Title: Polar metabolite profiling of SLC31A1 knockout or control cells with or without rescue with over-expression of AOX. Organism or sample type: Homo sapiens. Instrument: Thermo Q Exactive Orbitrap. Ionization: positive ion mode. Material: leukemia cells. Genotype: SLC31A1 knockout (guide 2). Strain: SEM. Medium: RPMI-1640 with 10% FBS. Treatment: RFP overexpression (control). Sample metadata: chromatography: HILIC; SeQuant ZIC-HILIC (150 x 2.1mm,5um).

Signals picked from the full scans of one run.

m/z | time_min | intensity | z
241.082 | 6.92 | 7.3e4 | -
425.138 | 6.92 | 6.9e4 | -
721.502 | 6.92 | 6.2e4 | -
369.091 | 6.92 | 6.2e4 | -
434.127 | 6.92 | 5.9e4 | -
285.108 | 6.92 | 4.9e4 | -
172.024 | 6.92 | 4.8e4 | -
255.098 | 6.92 | 4.7e4 | -
329.097 | 6.92 | 4.2e4 | -
235.101 | 6.92 | 4.1e4 | -
160.133 | 6.95 | 2.5e5 | -
463.088 | 6.95 | 2.3e5 | -
345.080 | 6.95 | 2.2e5 | -
168.085 | 6.95 | 1.1e5 | -
155.010 | 6.95 | 1.0e5 | -
242.066 | 6.95 | 9.6e4 | -
313.102 | 6.95 | 8.4e4 | -
200.056 | 6.95 | 6.8e4 | -
431.077 | 6.95 | 5.8e4 | -
680.473 | 6.95 | 5.5e4 | -
311.037 | 6.95 | 4.8e4 | -
333.081 | 6.95 | 4.7e4 | -
116.064 | 6.97 | 1.9e5 | -
116.061 | 6.97 | 8.6e4 | -
343.063 | 6.97 | 5.7e4 | -
380.154 | 6.97 | 5.2e4 | -
357.044 | 6.97 | 4.8e4 | -
156.102 | 7.00 | 2.9e5 | -
297.069 | 7.00 | 1.9e5 | -
389.122 | 7.00 | 1.1e5 | -
331.113 | 7.00 | 1.1e5 | -
179.081 | 7.00 | 1.1e5 | -
462.091 | 7.00 | 9.8e4 | -
302.097 | 7.00 | 9.8e4 | -
327.070 | 7.00 | 8.9e4 | -
582.145 | 7.00 | 8.4e4 | -
404.117 | 7.00 | 8.2e4 | -
432.148 | 7.00 | 8.1e4 | -
215.103 | 7.00 | 7.4e4 | -
116.057 | 7.00 | 7.0e4 | -
136.039 | 7.00 | 6.7e4 | -
442.098 | 7.00 | 6.7e4 | -
329.086 | 7.00 | 6.7e4 | -
444.378 | 7.00 | 6.4e4 | -
329.047 | 7.00 | 6.3e4 | -
274.092 | 7.00 | 5.8e4 | -
162.009 | 7.00 | 5.3e4 | -
127.039 | 7.00 | 4.7e4 | -
116.037 | 7.02 | 2.7e5 | -
71.068 | 7.02 | 1.9e5 | -
165.113 | 7.02 | 1.0e5 | -
304.149 | 7.02 | 5.8e4 | -
321.128 | 7.04 | 3.7e5 | -
116.076 | 7.04 | 3.6e5 | -
167.154 | 7.04 | 1.8e5 | -
417.065 | 7.04 | 7.5e4 | -
199.060 | 7.04 | 7.1e4 | -
279.058 | 7.04 | 6.8e4 | -
151.050 | 7.04 | 5.4e4 | -
403.097 | 7.04 | 5.1e4 | -
121.087 | 7.07 | 1.3e5 | -
140.071 | 7.07 | 5.1e4 | -
457.303 | 7.07 | 4.6e4 | -
263.061 | 7.09 | 2.2e5 | -
183.029 | 7.09 | 2.1e5 | -
176.092 | 7.09 | 1.8e5 | -
154.050 | 7.09 | 1.5e5 | -
219.019 | 7.09 | 1.2e5 | -
158.092 | 7.09 | 1.2e5 | -
113.023 | 7.09 | 1.2e5 | -
485.070 | 7.09 | 9.8e4 | -
323.079 | 7.09 | 8.1e4 | -
263.189 | 7.09 | 7.0e4 | -
506.149 | 7.09 | 6.1e4 | -
163.039 | 7.09 | 5.2e4 | -
264.072 | 7.09 | 4.9e4 | -
187.181 | 7.09 | 4.8e4 | -
146.980 | 7.12 | 2.2e5 | -
263.091 | 7.12 | 2.1e5 | -
648.191 | 7.12 | 1.5e5 | -
462.160 | 7.12 | 1.5e5 | -
85.028 | 7.12 | 1.2e5 | -
490.155 | 7.12 | 1.1e5 | -
149.044 | 7.12 | 1.0e5 | -
127.061 | 7.12 | 6.9e4 | -
143.154 | 7.12 | 6.8e4 | -
244.093 | 7.12 | 6.7e4 | -
146.118 | 7.12 | 6.7e4 | -
237.169 | 7.12 | 4.4e4 | -
390.119 | 7.14 | 3.8e5 | 1
116.037 | 7.14 | 3.4e5 | -
289.072 | 7.14 | 2.3e5 | -
230.140 | 7.14 | 1.3e5 | -
499.066 | 7.14 | 9.5e4 | -
179.034 | 7.14 | 7.6e4 | -
703.006 | 7.14 | 6.7e4 | -
344.057 | 7.14 | 6.1e4 | -
73.028 | 7.14 | 5.0e4 | -
241.155 | 7.17 | 3.9e5 | -
117.077 | 7.17 | 1.0e5 | -
399.069 | 7.17 | 9.5e4 | -
515.119 | 7.17 | 9.1e4 | -
310.176 | 7.17 | 7.1e4 | -
172.116 | 7.17 | 6.8e4 | -
150.027 | 7.17 | 6.6e4 | -
140.126 | 7.17 | 6.1e4 | -
79.029 | 7.17 | 5.8e4 | -
520.147 | 7.17 | 5.4e4 | -
274.274 | 7.17 | 4.4e4 | -
347.096 | 7.19 | 3.9e5 | 1
319.063 | 7.19 | 2.5e5 | -
141.018 | 7.19 | 2.3e5 | -
555.110 | 7.19 | 2.2e5 | 1
367.048 | 7.19 | 2.1e5 | -
279.071 | 7.19 | 2.0e5 | -
155.034 | 7.19 | 1.4e5 | -
377.087 | 7.19 | 1.2e5 | -
533.131 | 7.19 | 1.0e5 | -
234.077 | 7.19 | 9.6e4 | -
229.199 | 7.19 | 6.8e4 | -
460.203 | 7.19 | 6.7e4 | -
322.132 | 7.19 | 6.0e4 | -
209.044 | 7.22 | 2.3e5 | -
173.044 | 7.22 | 1.2e5 | -
169.061 | 7.22 | 1.1e5 | -
301.031 | 7.22 | 9.8e4 | -
326.084 | 7.22 | 8.0e4 | -
271.062 | 7.22 | 6.8e4 | -
168.069 | 7.22 | 6.7e4 | -
71.013 | 7.22 | 5.9e4 | -
168.077 | 7.22 | 5.2e4 | -
398.128 | 7.22 | 5.0e4 | -
163.075 | 7.22 | 4.8e4 | -
230.066 | 7.24 | 2.9e5 | -
261.060 | 7.24 | 2.4e5 | -
130.159 | 7.24 | 2.4e5 | -
119.049 | 7.24 | 2.3e5 | -
263.095 | 7.24 | 2.0e5 | -
173.081 | 7.24 | 1.5e5 | -
389.031 | 7.24 | 1.2e5 | -
233.135 | 7.24 | 1.0e5 | -
380.090 | 7.24 | 9.9e4 | -
118.065 | 7.24 | 9.7e4 | -
144.029 | 7.24 | 8.1e4 | -
130.123 | 7.24 | 7.1e4 | -
496.147 | 7.24 | 6.9e4 | -
412.143 | 7.24 | 6.4e4 | -
194.113 | 7.24 | 5.2e4 | -
308.133 | 7.27 | 3.3e5 | 1
189.123 | 7.27 | 1.9e5 | -
428.092 | 7.27 | 1.6e5 | -
150.076 | 7.29 | 3.4e5 | -
147.044 | 7.29 | 2.2e5 | -
257.090 | 7.29 | 6.8e4 | -
187.071 | 7.32 | 3.9e5 | -
156.074 | 7.32 | 3.1e5 | -
119.082 | 7.32 | 2.5e5 | -
786.158 | 7.32 | 1.8e5 | 1
144.096 | 7.32 | 1.2e5 | -
401.068 | 7.32 | 6.2e4 | -
240.050 | 7.32 | 5.4e4 | -
399.144 | 7.32 | 4.2e4 | -
190.035 | 7.34 | 3.5e5 | -
201.051 | 7.34 | 2.0e5 | -
153.066 | 7.34 | 1.7e5 | -
318.117 | 7.34 | 9.7e4 | -
366.051 | 7.34 | 7.5e4 | -
84.064 | 7.34 | 6.0e4 | -
311.179 | 7.34 | 4.8e4 | -
128.071 | 7.37 | 3.7e5 | -
379.086 | 7.37 | 9.3e4 | -
246.001 | 7.37 | 7.0e4 | -
114.055 | 7.37 | 6.1e4 | -
205.082 | 7.37 | 5.5e4 | -
273.108 | 7.37 | 5.5e4 | -
233.113 | 7.39 | 1.6e5 | -
122.081 | 7.42 | 1.6e5 | -
229.154 | 7.42 | 1.3e5 | -
160.097 | 7.42 | 6.6e4 | -
286.055 | 7.44 | 9.2e4 | -
218.085 | 7.44 | 6.0e4 | -
721.501 | 7.44 | 5.4e4 | -
110.060 | 7.44 | 3.8e4 | -
302.086 | 7.47 | 1.3e5 | -
285.071 | 7.47 | 9.5e4 | -
318.079 | 7.47 | 7.5e4 | -
329.047 | 7.47 | 5.8e4 | -
369.078 | 7.47 | 5.5e4 | -
466.154 | 7.47 | 5.1e4 | -
227.212 | 7.47 | 4.9e4 | -
175.090 | 7.47 | 4.6e4 | -
170.129 | 7.49 | 2.0e5 | -
164.067 | 7.49 | 1.8e5 | -
191.103 | 7.52 | 2.1e5 | -
333.128 | 7.52 | 1.7e5 | -
445.977 | 7.52 | 1.0e5 | -
177.160 | 7.52 | 8.1e4 | -
294.054 | 7.52 | 6.8e4 | -
281.106 | 7.52 | 6.0e4 | -
139.087 | 7.52 | 5.8e4 | -
